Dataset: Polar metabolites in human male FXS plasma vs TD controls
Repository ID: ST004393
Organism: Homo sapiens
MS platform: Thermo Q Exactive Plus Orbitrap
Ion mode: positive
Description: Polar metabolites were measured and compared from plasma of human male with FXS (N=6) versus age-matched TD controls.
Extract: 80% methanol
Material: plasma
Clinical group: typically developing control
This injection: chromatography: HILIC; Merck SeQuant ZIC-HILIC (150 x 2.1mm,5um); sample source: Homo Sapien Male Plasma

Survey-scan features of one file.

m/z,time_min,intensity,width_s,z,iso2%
212.105,8.87,6.4e4,17,-,-
966.551,8.90,4.5e5,10,-,-
966.828,8.90,2.7e5,11,-,-
915.469,8.90,2.5e5,13,-,-
869.796,8.90,1.6e5,17,-,-
908.678,8.90,1.2e5,13,-,-
915.574,8.92,2.3e5,26,-,-
915.521,8.92,2.2e5,24,-,-
869.997,8.92,1.7e5,30,-,-
195.106,8.92,1.6e5,62,-,-
302.019,8.92,9.9e4,19,-,-
966.662,8.95,4.1e5,7,-,-
915.785,8.95,3.2e5,9,-,-
915.628,8.95,2.4e5,19,-,-
307.113,8.95,2.2e5,11,-,-
284.197,8.95,1.2e5,30,-,-
680.053,8.95,9.1e4,9,-,-
101.071,8.95,8.1e4,60,-,-
344.014,8.95,5.6e4,9,-,-
966.214,8.97,2.9e5,9,-,-
194.085,8.97,2.1e5,93,-,-
863.647,8.97,1.7e5,19,-,-
355.073,8.97,1.5e5,16,-,-
428.275,8.97,1.5e5,46,-,-
279.093,8.97,7.5e4,68,-,-
212.084,8.97,6.6e4,16,-,-
229.118,8.97,5.7e4,9,-,-
347.017,8.99,4.8e5,29,-,-
132.077,8.99,2.9e5,7,-,-
966.607,8.99,2.7e5,26,-,-
915.838,8.99,2.3e5,23,-,-
351.011,8.99,2.1e5,13,-,-
870.098,8.99,2.0e5,26,-,-
138.055,8.99,1.9e5,6,-,-
959.104,8.99,1.5e5,11,-,-
908.734,8.99,9.3e4,14,-,-
171.076,8.99,8.1e4,19,-,-
120.081,8.99,7.9e4,60,-,-
118.065,9.02,6.5e4,9,-,-
915.418,9.04,1.2e5,19,-,-
205.082,9.07,2.4e5,10,-,-
916.523,9.07,9.3e4,11,-,-
489.114,9.07,6.1e4,9,-,-
966.274,9.09,2.6e5,17,-,-
959.549,9.09,2.3e5,33,-,-
316.190,9.09,2.1e5,12,-,-
212.043,9.09,1.5e5,12,-,-
966.160,9.09,8.1e4,23,-,-
428.036,9.09,6.5e4,10,-,-
176.066,9.11,3.9e5,13,-,-
909.045,9.11,1.9e5,27,-,-
125.107,9.11,8.8e4,72,-,-
160.097,9.11,7.5e4,50,-,-
375.008,9.11,7.3e4,13,-,-
114.128,9.11,5.3e4,37,-,-
320.034,9.14,2.6e5,14,-,-
191.066,9.16,8.2e4,10,-,-
175.082,9.16,7.6e4,9,-,-
180.087,9.16,7.5e4,14,-,-
105.106,9.16,7.1e4,9,-,-
121.076,9.16,6.8e4,48,-,-
128.090,9.16,5.1e4,10,-,-
161.096,9.16,5.1e4,12,-,-
959.381,9.19,3.0e5,17,-,-
365.105,9.19,1.8e5,33,-,-
915.364,9.19,9.1e4,12,-,-
212.212,9.19,9.0e4,66,-,-
124.076,9.19,8.9e4,73,-,-
241.154,9.19,8.5e4,65,-,-
182.165,9.19,6.5e4,63,-,-
168.113,9.19,6.5e4,53,-,-
120.091,9.19,6.3e4,38,-,-
129.055,9.19,4.4e4,12,-,-
909.152,9.21,1.5e5,14,-,-
271.023,9.21,1.4e5,13,-,-
255.046,9.21,1.1e5,17,-,-
191.102,9.21,5.7e4,12,-,-
89.108,9.23,1.6e5,59,-,-
222.181,9.23,1.2e5,59,-,-
119.085,9.23,8.2e4,30,-,-
195.134,9.23,6.5e4,45,-,-
214.032,9.26,1.9e5,12,-,-
863.496,9.26,1.6e5,10,-,-
136.087,9.26,7.6e4,61,-,-
192.050,9.26,6.9e4,10,-,-
144.138,9.26,6.4e4,46,-,-
298.197,9.26,5.1e4,20,-,-
966.216,9.28,1.6e5,6,-,-
285.021,9.28,1.4e5,13,-,-
863.394,9.28,1.4e5,13,-,-
146.045,9.28,6.7e4,9,-,-
358.218,9.28,6.6e4,35,-,-
231.181,9.28,6.5e4,52,-,-
908.783,9.31,2.1e5,9,-,-
294.202,9.31,1.6e5,49,-,-
277.061,9.31,1.3e5,43,-,-
152.071,9.31,1.0e5,52,-,-
235.092,9.31,9.5e4,13,-,-
381.079,9.31,8.9e4,38,-,-
571.068,9.31,8.8e4,10,-,-
199.108,9.31,8.0e4,65,-,-
144.102,9.31,7.7e4,53,-,-
134.081,9.31,7.1e4,59,-,-
239.160,9.31,6.7e4,42,-,-
265.009,9.31,6.3e4,9,-,-
312.213,9.31,6.1e4,30,-,-
173.128,9.31,5.2e4,29,-,-
328.207,9.31,5.0e4,33,-,-
280.186,9.33,3.1e5,49,-,-
144.113,9.33,1.9e5,65,-,-
249.045,9.33,1.7e5,12,-,-
284.995,9.33,1.6e5,14,-,-
304.027,9.33,1.3e5,13,-,-
320.004,9.33,1.2e5,14,-,-
141.121,9.33,9.7e4,59,-,-
151.983,9.33,9.2e4,10,-,-
186.196,9.33,7.4e4,62,-,-
156.149,9.33,7.0e4,53,-,-
112.076,9.33,6.5e4,56,-,-
184.108,9.33,6.2e4,48,-,-
72.045,9.33,5.8e4,23,-,-
223.165,9.35,1.2e5,78,-,-
139.106,9.35,1.2e5,86,-,-
183.080,9.35,1.1e5,101,-,-
231.134,9.35,1.1e5,79,-,-
193.155,9.35,1.1e5,99,-,-
126.074,9.35,8.9e4,80,-,-
161.165,9.35,7.2e4,56,-,-
170.096,9.35,6.8e4,23,-,-
112.112,9.35,6.3e4,32,-,-
234.077,9.38,4.2e5,52,-,-
264.191,9.38,2.0e5,49,-,-
170.129,9.38,1.5e5,75,-,-
132.149,9.38,1.4e5,99,-,-
143.154,9.38,9.0e4,83,-,-
142.134,9.38,7.4e4,56,-,-
119.085,9.38,7.0e4,38,-,-
140.070,9.38,5.9e4,9,-,-
114.078,9.38,5.5e4,52,-,-
180.087,9.38,5.3e4,30,-,-
140.126,9.38,5.1e4,42,-,-
250.051,9.40,5.2e5,52,-,-
230.150,9.40,2.2e5,52,-,-
191.186,9.40,1.8e5,45,-,-
247.106,9.40,7.4e4,52,-,-
89.071,9.40,6.9e4,58,-,-
118.123,9.40,6.4e4,53,-,-
89.073,9.40,6.0e4,45,-,-
127.058,9.40,5.8e4,50,-,-
180.113,9.40,5.5e4,13,-,-
155.129,9.40,4.6e4,9,-,-
128.118,9.43,4.1e5,79,-,-
142.097,9.43,1.7e5,74,-,-
178.133,9.43,9.1e4,69,-,-
179.154,9.43,8.2e4,50,-,-
252.191,9.43,7.2e4,38,-,-
168.065,9.43,4.6e4,19,-,-
130.123,9.43,4.1e4,14,-,-
127.123,9.45,2.6e5,98,-,-
156.042,9.45,2.6e5,48,-,-
194.129,9.45,2.5e5,61,-,-
146.165,9.45,2.3e5,45,-,-
143.081,9.45,2.1e5,99,-,-
201.123,9.45,1.5e5,131,-,-
119.118,9.45,1.1e5,59,-,-
129.139,9.45,1.0e5,35,-,-
189.123,9.45,9.1e4,72,-,-
140.082,9.45,7.9e4,69,-,-
165.113,9.45,7.3e4,59,-,-
130.097,9.45,5.7e4,23,-,-
96.064,9.45,4.5e4,10,-,-
124.041,9.47,1.7e5,32,-,-
151.086,9.47,1.3e5,158,-,-
966.551,9.47,1.2e5,13,-,-
118.091,9.47,9.8e4,69,-,-
160.181,9.47,7.0e4,43,-,-
209.059,9.47,6.9e4,12,-,-
142.026,9.47,5.9e4,12,-,-
229.118,9.47,5.4e4,36,-,-
292.186,9.47,5.0e4,20,-,-
959.326,9.50,1.6e5,10,-,-
154.097,9.50,8.1e4,60,-,-
209.092,9.50,5.8e4,23,-,-
238.176,9.50,4.5e4,23,-,-
128.954,9.52,1.8e5,85,-,-
146.129,9.52,1.2e5,59,-,-
105.099,9.52,1.1e5,56,-,-
118.082,9.52,1.1e5,69,-,-
158.165,9.52,7.4e4,53,-,-
180.044,9.52,5.7e4,19,-,-
96.958,9.52,5.2e4,9,-,-
203.223,9.52,4.5e4,17,-,-
127.106,9.52,4.4e4,9,-,-
263.087,9.55,1.8e5,20,-,-
106.100,9.55,1.1e5,71,-,-
192.113,9.55,9.8e4,68,-,-
285.069,9.55,7.9e4,19,-,-
137.984,9.55,6.4e4,32,-,-
282.202,9.55,5.9e4,26,-,-
99.056,9.57,8.7e4,78,-,-
